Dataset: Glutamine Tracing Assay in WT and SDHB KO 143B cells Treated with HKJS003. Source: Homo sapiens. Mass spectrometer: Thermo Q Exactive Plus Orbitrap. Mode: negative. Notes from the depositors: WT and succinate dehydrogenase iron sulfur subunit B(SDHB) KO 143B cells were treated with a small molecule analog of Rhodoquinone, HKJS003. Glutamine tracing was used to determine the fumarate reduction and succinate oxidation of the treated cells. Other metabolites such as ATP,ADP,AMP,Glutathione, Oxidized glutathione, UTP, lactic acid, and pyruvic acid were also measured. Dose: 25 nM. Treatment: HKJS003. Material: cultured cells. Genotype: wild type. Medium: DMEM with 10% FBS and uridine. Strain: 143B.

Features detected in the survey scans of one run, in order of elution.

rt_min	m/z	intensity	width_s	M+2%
7.90	123.030	1.2e5	9	-
7.90	79.029	1.2e5	9	-
7.90	172.070	1.2e5	6	-
7.90	149.054	1.2e5	11	-
7.90	189.041	1.1e5	7	-
7.90	168.041	1.1e5	7	-
7.90	139.014	1.1e5	6	-
7.90	115.029	1.1e5	14	-
7.90	100.984	1.1e5	27	-
7.90	180.077	1.1e5	11	-
7.90	110.975	1.1e5	10	-
7.90	158.054	9.9e4	13	-
7.90	126.019	9.6e4	20	-
7.90	249.109	9.3e4	12	-
7.90	295.103	8.8e4	9	-
7.90	174.041	8.6e4	7	-
7.90	220.084	8.2e4	9	-
7.90	226.084	7.6e4	4	-
7.90	119.043	6.1e4	7	-
7.91	546.173	7.3e4	19	-
7.93	139.984	3.3e5	14	-
7.93	547.170	2.7e5	17	-
7.93	119.047	1.1e5	11	-
7.93	130.094	7.8e4	22	-
7.93	118.057	7.8e4	6	-
7.93	243.055	7.0e4	9	-
7.93	180.989	6.8e4	22	-
7.93	121.059	6.6e4	7	-
7.93	463.094	6.4e4	17	-
7.93	499.148	6.4e4	21	-
7.95	78.958	3.7e5	6	-
7.95	164.071	3.1e5	14	-
7.95	271.102	1.7e5	6	-
7.95	312.047	1.4e5	6	-
7.95	119.072	1.3e5	7	-
7.95	127.075	1.0e5	29	-
7.95	144.066	8.5e4	6	-
7.95	169.086	7.5e4	7	-
7.95	87.019	6.3e4	11	-
7.95	238.109	5.6e4	49	-
7.96	296.127	5.6e4	36	-
7.98	89.036	3.9e5	6	-
7.98	180.059	1.2e5	13	-
7.98	172.142	1.1e5	29	-
7.98	349.162	1.0e5	9	-
7.98	182.963	8.6e4	26	-
7.98	217.119	5.7e4	7	-
8.00	162.077	3.0e5	24	-
8.00	334.126	1.6e5	10	-
8.00	359.120	1.5e5	11	-
8.00	153.091	7.1e4	9	-
8.00	442.169	5.5e4	7	-
8.02	310.126	3.9e5	6	-
8.02	310.115	3.8e5	7	-
8.02	192.988	2.8e5	11	-
8.02	110.071	1.1e5	14	-
8.02	158.081	8.1e4	9	-
8.02	228.064	6.4e4	13	-
8.03	230.105	1.6e5	6	-
8.03	693.263	7.5e4	10	-
8.03	397.116	6.0e4	13	-
8.03	644.269	5.9e4	10	-
8.05	152.995	3.5e5	13	-
8.05	142.040	1.7e5	19	-
8.05	230.019	1.4e5	9	-
8.05	319.091	1.3e5	13	-
8.05	93.045	1.3e5	14	-
8.05	117.045	9.8e4	14	-
8.05	99.008	9.3e4	26	-
8.05	141.066	7.3e4	9	-
8.05	212.058	7.3e4	9	-
8.05	278.116	6.8e4	4	-
8.05	417.189	6.2e4	19	-
8.05	300.086	5.7e4	13	-
8.05	316.117	2.4e5	14	-
8.05	436.159	2.0e5	11	-
8.05	442.125	7.0e4	9	-
8.07	119.034	3.3e5	26	-
8.07	125.000	2.2e5	11	-
8.07	131.045	2.2e5	10	-
8.07	173.010	2.1e5	14	-
8.07	320.101	1.7e5	10	-
8.07	167.011	1.3e5	9	-
8.07	428.215	1.3e5	12	-
8.07	145.086	1.2e5	10	-
8.07	305.125	1.2e5	7	-
8.07	411.165	1.1e5	11	-
8.07	346.127	9.5e4	13	-
8.07	282.066	7.6e4	17	-
8.07	213.017	7.2e4	6	-
8.07	228.990	6.6e4	10	-
8.07	575.199	6.5e4	7	-
8.07	513.199	1.2e5	7	-
8.07	282.092	5.8e4	10	-
8.09	225.061	2.0e5	21	-
8.09	181.026	2.0e5	10	-
8.09	180.989	7.8e4	6	-
8.09	237.050	6.6e4	7	-
8.09	288.076	5.8e4	11	-
8.09	317.112	5.7e4	11	-
8.09	295.043	5.7e4	9	-
8.10	241.072	7.1e4	7	-
8.12	143.034	2.5e5	31	-
8.12	96.976	1.8e5	31	-
8.12	107.037	1.6e5	6	-
8.12	666.279	1.6e5	7	-
8.12	403.195	1.2e5	12	-
8.12	244.084	1.2e5	23	-
8.12	126.019	1.1e5	8	-
8.12	173.117	8.8e4	9	-
8.12	116.079	8.6e4	9	-
8.12	234.100	7.4e4	4	-
8.12	252.089	5.7e4	7	-
8.12	325.126	2.3e5	11	-
8.12	346.068	6.4e4	7	-
8.14	304.071	3.2e5	7	-
8.14	124.000	2.4e5	8	-
8.14	194.083	2.2e5	11	-
8.14	331.132	1.9e5	11	-
8.14	427.127	1.2e5	13	-
8.14	307.115	6.8e4	17	-
8.14	246.076	5.9e4	10	-
8.15	584.239	5.7e4	8	-
8.16	152.058	2.6e5	7	-
8.16	165.019	2.1e5	17	-
8.16	145.086	1.3e5	11	-
8.16	209.094	1.0e5	8	-
8.16	638.214	1.0e5	8	-
8.16	155.070	9.6e4	30	-
8.16	144.110	9.4e4	31	-
8.16	117.074	8.2e4	7	-
8.16	313.122	7.0e4	7	-
8.17	402.165	1.1e5	8	-
8.17	408.172	1.0e5	10	-
8.17	556.174	7.6e4	8	-
8.17	347.053	5.6e4	11	-
8.19	225.089	4.1e5	5	-
8.19	134.071	4.0e5	10	-
8.19	76.003	3.7e5	6	-
8.19	120.019	3.6e5	6	-
8.19	156.056	3.4e5	4	-
8.19	228.089	3.3e5	4	-
8.19	132.019	3.3e5	6	-
8.19	196.062	3.3e5	7	-
8.19	135.030	3.2e5	6	-
8.19	146.054	3.2e5	6	-
8.19	104.024	3.0e5	6	-
8.19	164.082	2.7e5	11	-
8.19	383.100	2.7e5	10	-
8.19	158.035	2.6e5	4	-
8.19	255.100	2.6e5	4	-
8.19	199.073	2.4e5	10	-
8.19	135.019	2.1e5	10	-
8.19	199.062	2.1e5	10	-
8.19	239.105	2.1e5	3	-
8.19	241.084	2.1e5	7	-
8.19	170.046	2.0e5	4	-
8.19	147.055	1.9e5	20	-
8.19	240.089	1.9e5	4	-
8.19	224.094	1.8e5	4	-
8.19	232.084	1.7e5	4	-
8.19	229.084	1.7e5	10	-
8.19	227.068	1.7e5	3	-
8.19	226.073	1.6e5	4	-
8.19	176.082	1.6e5	10	-
8.19	149.054	1.6e5	7	-
8.19	502.176	1.5e5	10	-
8.19	94.040	1.4e5	7	-
8.19	215.068	1.3e5	7	-
8.19	230.068	1.3e5	4	-
8.19	141.030	1.3e5	8	-
8.19	246.100	1.3e5	6	-
8.19	199.097	1.2e5	7	-
8.19	223.073	1.2e5	9	-
8.19	266.116	1.1e5	6	-
8.19	220.084	1.1e5	4	-
8.19	252.100	1.1e5	7	-
8.19	108.044	1.1e5	36	-
8.19	72.992	1.1e5	33	-
8.19	257.079	1.1e5	16	-
8.19	269.116	1.1e5	6	-
8.19	253.084	1.0e5	7	-
8.19	251.105	1.0e5	7	-
8.19	282.111	1.0e5	7	-
8.19	264.100	8.9e4	14	-
8.19	268.096	8.8e4	4	-
8.19	226.085	8.7e4	7	-
8.19	226.110	8.6e4	6	-
8.19	240.100	7.7e4	6	-
8.19	281.116	7.4e4	8	-
8.19	238.074	7.3e4	4	-
8.19	270.111	7.2e4	6	-
8.19	271.132	7.0e4	4	-
8.19	276.100	7.0e4	4	-
8.19	260.115	6.5e4	4	-
8.19	528.108	7.1e4	8	-
8.19	555.155	6.2e4	8	-
8.19	506.125	6.1e4	8	-
8.21	465.137	3.8e5	7	-
8.21	115.014	2.5e5	11	-
